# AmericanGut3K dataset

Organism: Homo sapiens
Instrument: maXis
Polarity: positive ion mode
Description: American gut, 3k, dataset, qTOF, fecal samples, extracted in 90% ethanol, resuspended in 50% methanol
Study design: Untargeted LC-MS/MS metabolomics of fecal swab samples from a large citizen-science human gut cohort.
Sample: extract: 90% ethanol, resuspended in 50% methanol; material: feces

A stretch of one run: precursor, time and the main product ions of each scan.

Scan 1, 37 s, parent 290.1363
peakList <- data.frame(masses = c(84.041, 85.104, 103.039, 127.038, 132.098, 146.093, 147.116, 159.027, 160.088, 162.972, 164.084, 165.068, 172.114, 174.047, 178.984, 186.089, 187.089, 198.055, 206.097, 214.017, 217.103, 219.981, 226.031, 226.118, 227.197, 230.102, 236.093, 242.112, 261.944, 270.142, 270.178, 271.130, 272.122, 273.101, 287.055),
  heights = c(315, 389, 704, 444, 481, 426, 315, 315, 592, 500, 666, 389, 426, 407, 537, 463, 685, 592, 315, 389, 481, 518, 500, 426, 611, 407, 592, 500, 518, 407, 333, 1000, 981, 518, 481))

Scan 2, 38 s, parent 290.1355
peakList <- data.frame(masses = c(84.079, 87.041, 97.099, 112.085, 113.067, 116.066, 127.037, 133.087, 140.067, 141.007, 145.065, 146.095, 147.111, 149.027, 153.118, 159.028, 160.107, 165.070, 168.076, 184.071, 186.090, 192.094, 193.084, 200.108, 201.127, 213.003, 213.160, 217.099, 227.883, 236.041, 240.051, 262.081, 263.068, 271.233, 286.090, 290.135),
  heights = c(48, 47, 47, 55, 67, 55, 48, 48, 59, 48, 47, 145, 60, 47, 48, 48, 62, 60, 64, 86, 103, 64, 60, 50, 62, 57, 47, 86, 53, 52, 50, 60, 64, 62, 59, 1000))

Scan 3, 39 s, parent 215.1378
peakList <- data.frame(masses = c(84.077, 98.047, 99.080, 114.064, 123.045, 125.069, 139.065, 144.996, 150.090, 155.044, 165.053, 169.003, 169.203, 172.066, 176.004, 177.048, 179.142, 180.980, 196.076, 199.078, 206.108, 215.141),
  heights = c(71, 68, 68, 83, 57, 65, 101, 101, 80, 62, 62, 89, 48, 137, 74, 92, 57, 101, 167, 92, 110, 1000))

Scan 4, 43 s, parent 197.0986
peakList <- data.frame(masses = c(81.032, 82.111, 83.048, 85.076, 96.043, 97.048, 101.058, 121.048, 131.051, 137.101, 153.084, 162.014, 162.094, 169.081, 181.035, 194.034, 197.097),
  heights = c(347, 84, 72, 103, 1000, 141, 546, 65, 69, 157, 84, 88, 111, 92, 65, 111, 611))

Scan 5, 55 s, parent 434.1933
peakList <- data.frame(masses = c(81.073, 105.977, 127.087, 138.046, 143.118, 169.094, 173.095, 181.132, 183.151, 201.069, 231.021, 245.107, 267.176, 291.184, 296.971, 323.148, 324.169, 344.178, 345.946, 355.136, 357.114, 357.234, 374.173, 375.163, 390.770, 394.973, 405.185, 411.063, 413.203, 417.153, 434.192),
  heights = c(88, 52, 104, 93, 118, 126, 69, 71, 58, 74, 44, 63, 55, 47, 77, 71, 44, 52, 71, 47, 66, 44, 159, 58, 82, 77, 55, 47, 63, 71, 1000))

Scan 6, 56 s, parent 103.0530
peakList <- data.frame(masses = c(77.039, 95.048, 103.053),
  heights = c(74, 111, 1000))

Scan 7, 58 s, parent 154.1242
peakList <- data.frame(masses = c(81.074, 99.005, 109.103, 125.092, 134.941, 136.073, 154.123),
  heights = c(99, 91, 88, 78, 44, 127, 1000))

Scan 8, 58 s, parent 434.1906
peakList <- data.frame(masses = c(114.034, 123.118, 154.107, 169.102, 170.102, 173.796, 184.136, 201.071, 226.146, 228.166, 233.115, 244.124, 245.096, 246.975, 254.113, 260.000, 267.165, 272.141, 289.158, 303.927, 307.133, 323.149, 326.215, 329.697, 331.969, 348.133, 366.951, 369.159, 373.078, 375.147, 380.341, 392.190, 394.121, 397.183, 410.055, 434.190),
  heights = c(68, 115, 74, 127, 68, 95, 71, 272, 92, 86, 71, 68, 107, 112, 68, 62, 104, 92, 80, 68, 68, 101, 65, 68, 56, 83, 65, 68, 65, 71, 121, 62, 77, 62, 62, 1000))

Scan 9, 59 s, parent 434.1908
peakList <- data.frame(masses = c(120.080, 127.084, 135.106, 140.068, 143.084, 161.067, 164.958, 166.092, 169.106, 176.125, 210.047, 237.182, 238.127, 251.087, 266.102, 272.139, 285.052, 301.165, 302.182, 306.130, 323.160, 347.184, 368.238, 375.285, 387.023, 394.931, 406.186, 412.964, 416.101, 416.171, 417.158, 419.034, 432.128, 432.172, 434.189),
  heights = c(105, 140, 67, 63, 83, 114, 76, 95, 111, 89, 70, 60, 114, 83, 54, 51, 54, 86, 111, 60, 197, 70, 60, 54, 95, 76, 133, 102, 79, 86, 51, 98, 67, 98, 1000))

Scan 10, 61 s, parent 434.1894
peakList <- data.frame(masses = c(98.092, 109.895, 118.027, 127.085, 133.049, 141.050, 154.057, 166.058, 169.095, 175.109, 199.169, 201.056, 210.056, 215.084, 229.150, 240.169, 241.173, 251.101, 258.892, 266.100, 284.110, 309.002, 333.137, 334.077, 350.174, 352.663, 353.213, 357.218, 374.070, 385.936, 388.078, 399.157, 405.080, 411.485, 427.085, 434.187),
  heights = c(61, 40, 48, 40, 79, 63, 42, 42, 109, 85, 42, 73, 44, 55, 57, 99, 42, 55, 55, 44, 51, 57, 48, 55, 55, 42, 48, 63, 46, 63, 69, 53, 48, 83, 63, 1000))

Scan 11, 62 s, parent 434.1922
peakList <- data.frame(masses = c(125.102, 159.047, 169.099, 177.167, 193.043, 194.020, 205.048, 222.161, 235.055, 249.996, 252.081, 255.194, 266.103, 267.185, 275.047, 290.123, 298.014, 323.159, 333.110, 343.212, 345.211, 368.137, 368.233, 390.000, 394.897, 400.176, 419.196, 434.187),
  heights = c(49, 37, 56, 47, 33, 35, 41, 43, 101, 58, 103, 58, 105, 39, 37, 39, 64, 33, 47, 45, 56, 60, 45, 35, 53, 72, 72, 1000))

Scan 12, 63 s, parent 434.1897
peakList <- data.frame(masses = c(127.083, 136.987, 147.090, 155.119, 179.053, 190.837, 192.934, 194.929, 218.094, 223.122, 233.790, 240.170, 267.058, 267.171, 272.140, 273.896, 275.146, 289.169, 304.984, 314.969, 318.087, 323.096, 332.074, 367.003, 369.123, 374.163, 376.924, 392.178, 396.903, 402.357, 412.971, 413.095, 416.155, 417.143, 432.262, 434.192),
  heights = c(106, 56, 62, 64, 59, 90, 45, 48, 59, 81, 59, 104, 92, 106, 115, 95, 78, 62, 45, 106, 98, 56, 62, 73, 70, 73, 84, 199, 106, 109, 84, 78, 106, 67, 64, 1000))

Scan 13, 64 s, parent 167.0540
peakList <- data.frame(masses = c(84.958, 102.968, 103.052, 110.035, 120.080, 120.979, 121.084, 131.049, 149.059, 150.063, 162.005, 167.056),
  heights = c(79, 36, 44, 44, 1000, 34, 259, 63, 38, 20, 20, 108))

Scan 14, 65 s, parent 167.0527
peakList <- data.frame(masses = c(79.053, 83.051, 84.957, 87.119, 102.969, 103.052, 104.973, 107.031, 107.047, 120.080, 121.083, 125.984, 141.052, 143.998, 151.102, 162.008, 167.054),
  heights = c(26, 20, 84, 32, 54, 39, 33, 22, 71, 1000, 155, 24, 27, 46, 50, 68, 84))

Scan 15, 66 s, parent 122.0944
peakList <- data.frame(masses = c(121.078, 122.017, 122.096),
  heights = c(69, 130, 1000))

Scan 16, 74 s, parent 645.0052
peakList <- data.frame(masses = c(129.066, 135.004, 278.891, 335.876, 351.120, 448.404, 465.106, 496.435, 531.236, 593.279, 618.913, 627.910, 642.335, 643.177),
  heights = c(828, 828, 862, 932, 932, 932, 1000, 759, 724, 552, 621, 552, 759, 759))

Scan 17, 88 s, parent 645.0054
peakList <- data.frame(masses = c(189.142, 192.028, 319.168, 359.051, 359.248, 424.953, 464.207, 480.032, 503.904, 508.971, 544.976, 548.692, 555.081, 562.234, 585.009, 645.013),
  heights = c(615, 462, 538, 423, 634, 385, 500, 404, 519, 673, 481, 500, 442, 577, 346, 1000))

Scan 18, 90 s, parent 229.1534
peakList <- data.frame(masses = c(78.983, 172.067, 181.951, 185.090, 207.059, 211.120, 212.127, 213.088, 227.100),
  heights = c(762, 928, 429, 738, 524, 1000, 643, 643, 429))

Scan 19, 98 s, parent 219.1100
peakList <- data.frame(masses = c(81.068, 90.053, 91.051, 146.087, 148.062, 159.006, 162.004, 162.987, 185.095, 186.048, 190.057, 202.104, 216.226, 217.104),
  heights = c(211, 228, 161, 161, 122, 117, 128, 189, 139, 161, 139, 111, 89, 1000))

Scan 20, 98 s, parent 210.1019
peakList <- data.frame(masses = c(75.042, 77.058, 87.042, 88.047, 89.057, 103.037, 103.071, 107.070, 124.890, 131.051, 132.099, 133.084, 147.062, 151.095, 162.946, 163.095, 164.089, 187.003, 191.092, 192.092, 195.116, 203.059, 204.979),
  heights = c(76, 74, 463, 81, 173, 771, 153, 252, 104, 69, 56, 155, 46, 115, 71, 1000, 86, 59, 168, 61, 59, 53, 66))

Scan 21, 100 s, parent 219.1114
peakList <- data.frame(masses = c(87.041, 87.101, 101.020, 107.933, 124.069, 129.067, 148.060, 174.088, 175.977, 188.927, 194.942, 195.018, 202.112, 212.956, 217.080, 217.104, 219.110),
  heights = c(124, 120, 98, 167, 77, 120, 103, 73, 94, 103, 94, 145, 158, 145, 120, 833, 1000))

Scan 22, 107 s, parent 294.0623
peakList <- data.frame(masses = c(115.005, 137.059, 151.027, 152.032, 160.033, 161.082, 163.981, 171.141, 177.043, 178.047, 187.024, 195.055, 203.199, 207.055, 209.027, 218.937, 221.042, 221.064, 222.068, 229.032, 232.063, 233.067, 240.004, 247.043, 249.123, 250.072, 265.059, 266.047, 267.893, 274.924, 288.046, 292.112, 292.208),
  heights = c(168, 46, 173, 62, 59, 84, 54, 81, 313, 132, 70, 108, 78, 70, 49, 62, 43, 76, 57, 57, 54, 84, 89, 305, 65, 62, 1000, 84, 54, 92, 59, 70, 84))

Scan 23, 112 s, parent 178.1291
peakList <- data.frame(masses = c(91.052, 107.945, 117.012, 119.044, 126.958, 131.086, 133.087, 148.979, 158.962),
  heights = c(829, 858, 829, 629, 657, 572, 1000, 686, 600))

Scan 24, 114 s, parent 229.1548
peakList <- data.frame(masses = c(86.095, 112.070, 116.049, 117.071, 161.093, 181.951, 189.055, 206.037, 206.933, 210.058, 211.101, 211.124, 214.035, 229.156),
  heights = c(86, 107, 54, 50, 73, 39, 30, 52, 38, 41, 32, 36, 62, 1000))

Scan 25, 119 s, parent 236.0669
peakList <- data.frame(masses = c(86.032, 89.061, 114.053, 125.022, 142.047, 144.957, 162.063, 164.078, 179.110, 182.132, 189.062, 190.059, 192.055, 192.080, 192.102, 193.104, 203.058, 203.174, 208.053, 213.925, 213.974, 217.098, 219.051, 219.081, 219.111, 220.044, 220.104, 224.050, 225.069, 231.094, 236.068),
  heights = c(55, 96, 83, 94, 72, 74, 69, 47, 91, 83, 88, 61, 96, 80, 102, 88, 47, 69, 85, 61, 58, 63, 91, 80, 88, 63, 61, 94, 83, 94, 1000))

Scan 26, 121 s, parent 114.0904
peakList <- data.frame(masses = c(90.952, 108.959, 114.091),
  heights = c(104, 81, 1000))

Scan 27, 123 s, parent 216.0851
peakList <- data.frame(masses = c(95.044, 102.056, 107.080, 112.061, 120.976, 140.073, 151.074, 152.994, 154.048, 154.092, 155.070, 172.101, 197.920, 210.960),
  heights = c(414, 414, 362, 310, 569, 1000, 517, 483, 517, 689, 535, 345, 362, 414))

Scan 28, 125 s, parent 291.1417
peakList <- data.frame(masses = c(116.067, 132.102, 138.028, 145.067, 146.078, 157.100, 161.132, 163.002, 180.102, 182.085, 189.132, 206.996, 215.116, 217.015, 217.045, 221.069, 223.994, 224.111, 227.015, 245.094, 245.122, 245.156, 246.135, 254.035, 255.067, 274.087, 275.098, 284.136, 289.083, 291.140),
  heights = c(91, 99, 55, 66, 74, 49, 99, 60, 74, 52, 71, 66, 55, 74, 77, 52, 47, 99, 66, 63, 82, 63, 91, 85, 80, 71, 58, 85, 102, 1000))

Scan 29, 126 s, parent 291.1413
peakList <- data.frame(masses = c(81.035, 96.043, 96.085, 99.115, 114.052, 114.091, 124.095, 142.082, 149.097, 152.105, 156.083, 159.074, 161.011, 164.074, 166.088, 193.096, 195.060, 214.110, 230.941, 244.135, 245.145, 247.120, 263.074, 267.054, 268.997, 273.100, 279.973, 288.935, 289.086, 289.125, 289.153, 289.178, 289.218, 291.142),
  heights = c(128, 59, 108, 139, 97, 59, 115, 83, 90, 76, 87, 208, 142, 83, 83, 111, 101, 97, 76, 87, 94, 76, 128, 62, 125, 87, 104, 73, 66, 146, 115, 90, 118, 1000))

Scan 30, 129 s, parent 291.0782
peakList <- data.frame(masses = c(78.006, 86.093, 115.003, 121.098, 124.002, 132.064, 132.098, 133.013, 134.057, 143.118, 144.102, 151.143, 154.062, 172.076, 177.069, 178.997, 183.080, 195.992, 198.086, 200.071, 203.057, 216.135, 218.090, 221.067, 222.017, 227.174, 243.086, 245.166, 247.089, 269.867, 271.116, 277.021, 289.041, 289.089, 289.125, 289.251),
  heights = c(54, 44, 54, 52, 63, 94, 50, 46, 55, 40, 168, 50, 54, 44, 52, 48, 52, 59, 52, 46, 46, 46, 75, 44, 50, 54, 55, 50, 48, 75, 55, 46, 48, 1000, 80, 61))

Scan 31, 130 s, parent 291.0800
peakList <- data.frame(masses = c(86.096, 112.043, 114.989, 120.083, 131.088, 132.062, 132.081, 133.018, 138.074, 145.017, 146.832, 151.031, 159.038, 159.076, 163.030, 165.023, 175.021, 177.042, 187.040, 188.080, 195.050, 197.117, 200.067, 203.049, 207.056, 221.073, 231.086, 233.062, 238.932, 243.108, 251.087, 265.097, 266.103, 289.035, 289.086, 291.082),
  heights = c(24, 24, 22, 26, 48, 22, 29, 72, 26, 23, 26, 40, 24, 49, 46, 30, 25, 93, 30, 31, 31, 28, 35, 31, 104, 70, 88, 30, 26, 23, 47, 55, 34, 24, 1000, 918))

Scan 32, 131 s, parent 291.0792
peakList <- data.frame(masses = c(133.017, 151.023, 159.034, 177.041, 182.087, 203.056, 221.068, 223.059, 231.084, 239.079, 247.092, 256.066, 265.067, 265.099, 289.020, 289.089, 291.082),
  heights = c(31, 23, 23, 95, 25, 30, 56, 22, 49, 27, 39, 21, 30, 64, 31, 1000, 516))

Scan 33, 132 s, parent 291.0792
peakList <- data.frame(masses = c(131.055, 132.100, 159.029, 177.042, 184.065, 203.069, 221.071, 231.085, 246.109, 251.073, 265.093, 287.335, 289.090, 291.080),
  heights = c(25, 34, 20, 41, 22, 20, 69, 153, 42, 20, 48, 23, 1000, 642))

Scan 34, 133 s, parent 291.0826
peakList <- data.frame(masses = c(195.054, 207.058, 215.141, 231.080, 232.087, 233.018, 247.112, 251.083, 252.083, 265.092, 289.088, 291.082),
  heights = c(68, 22, 24, 44, 22, 20, 27, 26, 36, 57, 1000, 614))

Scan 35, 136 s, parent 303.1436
peakList <- data.frame(masses = c(88.038, 126.056, 126.090, 134.079, 142.084, 158.114, 166.088, 173.099, 178.048, 181.006, 182.081, 184.047, 197.027, 198.079, 199.121, 208.068, 212.048, 212.092, 233.049, 238.934, 240.041, 241.117, 247.083, 255.180, 256.120, 259.029, 261.156, 283.173, 284.032, 284.107, 285.128, 286.095, 287.130, 301.117, 301.146, 303.147),
  heights = c(94, 91, 73, 79, 185, 140, 167, 64, 88, 70, 91, 125, 109, 82, 94, 76, 64, 106, 112, 73, 82, 61, 122, 58, 76, 100, 94, 58, 64, 70, 106, 112, 70, 79, 70, 1000))

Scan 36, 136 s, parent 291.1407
peakList <- data.frame(masses = c(96.045, 109.103, 120.031, 124.107, 127.005, 130.102, 131.052, 149.069, 157.063, 160.074, 163.085, 186.090, 188.056, 198.119, 206.024, 207.051, 209.063, 213.063, 214.080, 227.120, 227.204, 230.105, 231.025, 251.083, 259.116, 261.142, 263.082, 266.110, 269.103, 269.160, 270.117, 272.118, 274.104, 285.055, 289.079, 291.140),
  heights = c(104, 95, 88, 88, 85, 88, 91, 85, 79, 79, 79, 63, 117, 123, 76, 66, 60, 91, 117, 82, 88, 85, 63, 98, 417, 69, 63, 88, 66, 95, 73, 88, 161, 76, 88, 1000))

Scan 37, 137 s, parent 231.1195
peakList <- data.frame(masses = c(95.085, 96.079, 116.987, 131.951, 132.100, 133.062, 145.092, 169.168, 182.085, 183.116, 184.119, 186.048, 186.102, 206.062, 212.077, 214.093, 214.125, 214.211, 215.077, 217.048, 222.030, 231.119),
  heights = c(74, 49, 139, 83, 120, 68, 65, 89, 96, 83, 80, 77, 86, 114, 74, 102, 86, 74, 68, 102, 108, 1000))

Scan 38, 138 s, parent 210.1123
peakList <- data.frame(masses = c(82.026, 96.044, 120.076, 133.078, 136.058, 163.036, 163.072, 166.104, 175.094, 186.938, 187.081, 193.081, 193.126, 195.131, 197.208, 210.115),
  heights = c(87, 69, 131, 93, 107, 84, 110, 104, 51, 93, 119, 93, 84, 57, 131, 1000))

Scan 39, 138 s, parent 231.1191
peakList <- data.frame(masses = c(84.958, 86.095, 110.065, 122.063, 124.111, 133.100, 135.096, 136.075, 177.087, 184.071, 184.169, 186.096, 190.053, 191.076, 191.138, 197.058, 212.070, 214.152, 219.077, 222.066, 229.117, 231.119),
  heights = c(81, 129, 53, 76, 56, 73, 40, 78, 61, 78, 76, 58, 68, 83, 53, 56, 56, 45, 71, 66, 104, 1000))

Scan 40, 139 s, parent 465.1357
peakList <- data.frame(masses = c(76.026, 89.058, 132.081, 133.086, 140.075, 142.939, 146.059, 154.087, 155.068, 163.152, 183.094, 191.065, 203.953, 216.098, 218.106, 225.131, 239.045, 243.116, 261.125, 262.151, 265.103, 283.177, 305.156, 317.221, 318.689, 327.142, 335.160, 338.065, 340.119, 407.017, 415.870, 422.103, 444.954, 449.198, 462.263, 465.140),
  heights = c(21, 28, 24, 47, 31, 21, 21, 20, 20, 25, 25, 18, 24, 31, 21, 20, 18, 28, 30, 25, 27, 38, 25, 18, 28, 25, 28, 22, 25, 18, 17, 22, 18, 28, 25, 1000))
